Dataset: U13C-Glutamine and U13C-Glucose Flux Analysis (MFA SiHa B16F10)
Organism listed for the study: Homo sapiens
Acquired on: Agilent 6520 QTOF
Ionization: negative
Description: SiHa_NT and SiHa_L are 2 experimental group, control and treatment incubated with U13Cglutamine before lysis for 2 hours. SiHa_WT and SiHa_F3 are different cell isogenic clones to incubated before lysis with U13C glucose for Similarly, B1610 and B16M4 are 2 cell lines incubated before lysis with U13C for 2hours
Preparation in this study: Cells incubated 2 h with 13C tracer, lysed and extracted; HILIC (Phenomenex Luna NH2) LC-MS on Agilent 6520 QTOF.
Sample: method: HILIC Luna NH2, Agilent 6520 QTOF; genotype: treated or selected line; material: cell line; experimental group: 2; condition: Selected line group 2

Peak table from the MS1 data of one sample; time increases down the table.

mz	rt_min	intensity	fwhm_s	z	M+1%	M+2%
253.018	31.92	1.8e3	36	-	-	-
723.511	31.92	1.1e3	39	-	-	-
202.054	31.94	9.6e2	21	-	-	-
442.136	31.95	1.5e3	177	-	-	-
476.839	31.99	1.3e3	85	-	-	-
748.531	32.00	1.6e3	40	-	-	-
702.542	32.00	1.2e3	75	-	-	-
473.845	32.00	1.0e3	127	-	-	-
270.883	32.00	9.9e2	25	-	-	-
729.561	32.04	1.5e3	97	-	-	-
194.939	32.05	2.4e3	10	-	-	-
395.868	32.09	1.3e3	56	-	-	-
150.935	32.09	1.1e3	66	-	-	-
475.846	32.10	1.2e3	10	-	-	-
435.083	32.10	1.1e3	27	-	-	-
208.072	32.12	2.3e3	23	-	-	-
872.684	32.12	1.4e3	8	-	-	-
728.559	32.15	2.9e3	106	-	-	-
306.072	32.17	1.0e3	11	-	-	-
194.936	32.19	2.2e3	9	-	-	-
214.912	32.20	1.2e3	48	-	-	-
274.881	32.20	1.0e3	53	-	-	-
334.143	32.20	9.3e2	36	-	-	-
177.044	32.25	1.7e3	7	-	-	-
194.933	32.27	2.5e3	5	-	-	-
270.883	32.29	9.3e2	19	-	-	-
171.138	32.30	9.9e2	28	-	-	-
254.904	32.32	1.1e3	35	-	-	-
792.549	32.32	1.1e3	54	-	-	-
456.827	32.35	1.0e3	9	-	-	-
702.536	32.35	9.3e2	12	1	52	-
288.909	32.39	2.2e3	65	-	-	-
318.148	32.39	1.1e3	159	-	-	-
304.056	32.39	9.5e2	17	-	-	-
356.993	32.44	1.3e3	84	1	36	-
519.108	32.44	1.1e3	94	-	-	-
192.903	32.44	1.0e3	38	-	-	-
465.156	32.45	1.7e3	16	-	-	-
352.857	32.45	1.3e3	73	-	-	-
253.019	32.49	1.5e3	38	-	-	-
249.032	32.52	2.0e3	39	-	-	-
338.897	32.52	1.5e3	24	-	-	-
325.028	32.54	2.1e3	41	-	-	-
475.841	32.55	1.2e3	118	-	-	-
818.577	32.55	1.1e3	39	-	-	-
261.057	32.59	1.2e3	20	-	-	-
435.082	32.59	1.1e3	13	-	-	-
150.936	32.59	9.8e2	29	-	-	-
267.146	32.62	9.3e2	65	-	-	-
233.046	32.64	2.0e3	73	-	-	-
235.180	32.64	1.3e3	25	-	-	-
286.100	32.64	9.7e2	23	-	-	-
409.240	32.67	9.9e2	14	-	-	-
439.110	32.69	1.1e3	15	-	-	-
874.651	32.70	9.4e2	9	1	55	-
171.138	32.74	1.1e3	18	-	-	-
821.590	32.74	1.1e3	32	-	-	-
192.068	32.77	1.3e3	23	-	-	-
194.939	32.79	2.3e3	6	-	-	-
249.031	32.79	2.0e3	20	-	-	-
288.909	32.79	1.8e3	31	-	-	-
304.054	32.79	9.3e2	9	-	-	-
326.031	32.84	1.4e3	119	-	-	-
325.027	32.87	1.8e3	8	-	-	-
132.937	32.87	9.3e2	18	-	-	-
249.034	32.89	2.0e3	11	-	-	-
261.057	32.89	9.5e2	18	-	-	-
338.896	32.92	1.5e3	28	-	-	-
389.308	32.92	1.4e3	76	-	-	-
414.872	32.92	1.2e3	23	-	-	-
754.571	32.92	9.4e2	40	-	-	-
270.882	32.94	9.5e2	43	-	-	-
352.856	32.95	1.3e3	33	-	-	-
821.600	32.97	1.1e3	5	-	-	-
253.017	32.99	1.6e3	13	-	-	-
395.867	32.99	9.4e2	60	-	-	-
285.046	33.00	1.6e3	15	-	-	-
325.032	33.00	1.4e3	7	-	-	-
310.901	33.02	1.8e3	123	-	-	-
137.935	33.02	9.8e2	19	-	-	-
306.074	33.05	9.4e2	54	-	-	-
253.020	33.07	1.6e3	11	-	-	-
874.662	33.07	1.1e3	65	1	56	-
194.936	33.10	2.3e3	30	-	-	-
367.240	33.15	1.1e3	11	-	-	-
726.575	33.15	9.8e2	56	-	-	-
821.594	33.17	1.1e3	22	-	-	-
338.895	33.20	1.6e3	27	-	-	-
176.983	33.22	9.5e2	35	-	-	-
292.889	33.24	3.1e3	9	-	-	-
272.102	33.25	1.0e3	25	-	-	-
847.628	33.27	1.2e3	10	-	-	-
804.593	33.27	1.0e3	50	-	-	-
465.161	33.29	1.5e3	10	-	-	-
274.882	33.30	1.0e3	18	-	-	-
439.112	33.30	9.7e2	43	-	-	-
534.806	33.32	1.0e3	10	-	-	-
249.032	33.34	2.0e3	44	-	-	-
209.069	33.35	1.1e3	18	-	-	-
327.028	33.35	1.0e3	18	-	-	-
